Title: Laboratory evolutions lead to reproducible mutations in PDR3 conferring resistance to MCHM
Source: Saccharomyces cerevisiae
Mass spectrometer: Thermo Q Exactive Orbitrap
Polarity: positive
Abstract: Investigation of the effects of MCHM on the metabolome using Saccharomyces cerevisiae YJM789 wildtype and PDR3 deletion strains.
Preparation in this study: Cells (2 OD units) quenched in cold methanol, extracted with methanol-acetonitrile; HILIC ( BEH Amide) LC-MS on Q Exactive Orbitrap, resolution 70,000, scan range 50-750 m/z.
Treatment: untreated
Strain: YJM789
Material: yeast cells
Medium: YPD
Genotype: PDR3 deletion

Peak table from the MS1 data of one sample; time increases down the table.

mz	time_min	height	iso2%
404.214	2.82	2.2e6	-
143.106	2.82	1.8e6	-
70.066	2.82	1.8e6	-
115.579	2.82	1.7e6	-
145.097	2.82	1.6e6	-
480.226	2.82	1.5e6	-
93.572	2.82	1.2e6	-
233.138	2.82	1.1e6	-
201.609	2.82	1.0e6	-
112.087	2.82	9.2e5	-
114.085	2.82	8.9e5	-
237.619	2.82	8.7e5	-
103.073	2.82	8.2e5	-
403.698	2.82	7.9e5	-
457.732	2.82	7.7e5	-
411.217	2.82	7.3e5	-
332.562	2.82	7.2e5	-
181.594	2.82	6.7e5	-
538.219	2.82	6.5e5	-
329.164	2.82	6.2e5	-
180.603	2.82	6.1e5	-
125.086	2.82	5.5e5	-
465.239	2.82	5.1e5	-
159.077	2.82	5.1e5	-
194.614	2.82	4.3e5	-
415.194	2.82	2.5e5	-
664.117	2.82	2.5e5	-
416.225	2.83	1.9e6	-
142.098	2.83	1.8e6	-
172.090	2.83	1.5e6	-
394.692	2.83	1.5e6	-
267.120	2.83	1.2e6	-
336.669	2.83	1.0e6	-
194.601	2.83	1.0e6	-
398.166	2.83	9.0e5	-
393.212	2.83	9.0e5	-
224.132	2.83	7.3e5	-
301.661	2.83	6.9e5	-
214.130	2.83	6.9e5	-
273.156	2.83	6.8e5	-
563.773	2.83	6.6e5	-
245.125	2.83	5.6e5	-
148.089	2.83	4.3e5	-
475.247	2.83	3.9e5	-
202.119	2.83	3.5e5	-
217.106	2.83	2.9e5	-
187.072	2.83	2.8e5	-
89.108	2.83	2.4e5	-
86.061	2.83	2.0e5	-
329.182	2.85	2.6e6	-
158.087	2.85	1.6e6	-
129.103	2.85	1.6e6	-
387.691	2.85	1.4e6	-
352.664	2.85	1.3e6	-
171.082	2.85	1.2e6	-
187.606	2.85	1.2e6	-
188.614	2.85	9.5e5	-
294.168	2.85	9.1e5	-
231.122	2.85	7.8e5	-
718.345	2.85	7.2e5	-
203.103	2.85	5.8e5	-
295.630	2.85	5.4e5	-
428.730	2.85	4.9e5	-
410.183	2.85	4.8e5	-
238.117	2.85	4.0e5	-
341.157	2.85	3.5e5	-
320.176	2.85	3.4e5	-
377.203	2.85	3.0e5	-
203.109	2.85	2.7e5	-
160.085	2.86	2.2e6	-
356.691	2.86	2.1e6	-
248.137	2.86	1.6e6	-
209.606	2.86	1.5e6	-
305.182	2.86	1.5e6	-
521.763	2.86	1.5e6	-
439.728	2.86	1.4e6	-
549.776	2.86	1.4e6	-
262.151	2.86	1.2e6	-
131.579	2.86	1.2e6	-
253.117	2.86	1.1e6	-
260.112	2.86	9.7e5	-
189.106	2.86	9.2e5	-
275.125	2.86	8.7e5	-
629.800	2.86	8.4e5	-
186.124	2.86	7.7e5	-
145.085	2.86	7.4e5	-
319.162	2.86	7.4e5	-
274.127	2.86	6.8e5	-
289.162	2.86	6.3e5	-
586.270	2.86	6.1e5	-
144.090	2.86	4.4e5	-
110.015	2.86	4.3e5	-
138.568	2.86	3.9e5	-
260.124	2.86	3.8e5	-
393.194	2.86	3.8e5	-
317.182	2.86	3.6e5	-
223.616	2.86	2.5e5	-
271.651	2.87	2.2e6	-
301.649	2.87	1.9e6	-
266.161	2.87	1.1e6	-
90.008	2.87	8.6e5	-
202.598	2.87	8.0e5	-
246.109	2.87	7.7e5	-
324.651	2.87	5.9e5	-
415.206	2.87	5.7e5	-
134.086	2.87	5.1e5	-
542.294	2.87	5.0e5	-
317.146	2.87	4.1e5	-
175.108	2.87	4.0e5	-
430.199	2.87	3.7e5	-
215.619	2.87	3.4e5	-
196.101	2.87	3.2e5	-
94.046	2.89	2.6e6	-
131.082	2.89	2.3e6	-
343.677	2.89	2.2e6	-
261.156	2.89	1.8e6	-
524.763	2.89	1.3e6	-
416.196	2.89	1.2e6	-
110.016	2.89	1.2e6	-
473.716	2.89	1.1e6	-
195.603	2.89	1.0e6	-
448.214	2.89	8.5e5	-
473.218	2.89	8.2e5	-
561.763	2.89	6.4e5	-
61.041	2.89	6.0e5	-
118.078	2.89	5.7e5	-
450.713	2.89	5.2e5	-
160.090	2.89	4.8e5	-
532.268	2.90	1.7e6	-
262.123	2.90	1.5e6	-
434.200	2.90	1.1e6	-
380.684	2.90	1.1e6	-
91.505	2.90	9.5e5	-
201.603	2.90	9.1e5	-
340.472	2.90	8.6e5	-
419.215	2.90	7.3e5	-
420.209	2.90	7.2e5	-
344.667	2.90	7.2e5	-
280.638	2.90	6.0e5	-
230.612	2.90	5.1e5	-
321.601	2.90	5.1e5	-
117.028	2.90	5.0e5	-
588.275	2.90	4.6e5	-
574.284	2.90	4.1e5	-
419.163	2.90	4.1e5	-
266.130	2.90	4.0e5	-
256.645	2.90	4.0e5	-
513.747	2.90	3.8e5	-
279.778	2.90	3.1e5	-
498.741	2.91	2.1e6	-
396.161	2.91	1.3e6	-
146.087	2.91	1.1e6	-
527.880	2.91	1.0e6	-
396.412	2.91	8.7e5	-
252.127	2.91	7.3e5	-
129.536	2.91	7.2e5	-
451.713	2.91	6.9e5	-
523.723	2.91	4.9e5	-
166.600	2.91	4.8e5	-
369.662	2.91	4.4e5	-
291.167	2.91	4.3e5	-
350.803	2.91	4.2e5	-
223.124	2.91	4.0e5	-
173.596	2.91	3.5e5	-
168.100	2.91	3.5e5	-
182.977	2.91	3.5e5	-
266.628	2.93	1.8e6	-
369.693	2.93	1.6e6	-
462.863	2.93	1.3e6	-
365.672	2.93	1.3e6	-
464.231	2.93	1.2e6	-
437.699	2.93	1.2e6	-
347.399	2.93	1.1e6	-
447.725	2.93	1.1e6	-
347.650	2.93	7.8e5	-
474.238	2.93	5.7e5	-
515.234	2.93	5.4e5	-
339.648	2.93	5.1e5	-
414.714	2.93	4.3e5	-
181.606	2.93	4.3e5	-
239.119	2.93	3.2e5	-
358.173	2.93	2.8e5	-
203.601	2.93	2.7e5	-
359.522	2.93	2.1e5	-
68.994	2.94	2.2e6	-
90.508	2.94	2.1e6	-
589.794	2.94	2.0e6	-
138.495	2.94	1.7e6	-
90.009	2.94	1.7e6	-
109.525	2.94	1.4e6	-
88.510	2.94	1.3e6	-
131.035	2.94	1.3e6	-
383.486	2.94	8.1e5	-
458.704	2.94	8.1e5	-
99.013	2.94	6.3e5	-
266.640	2.94	6.1e5	-
205.018	2.94	6.1e5	-
188.595	2.94	5.8e5	-
345.165	2.94	5.7e5	-
129.959	2.94	5.6e5	-
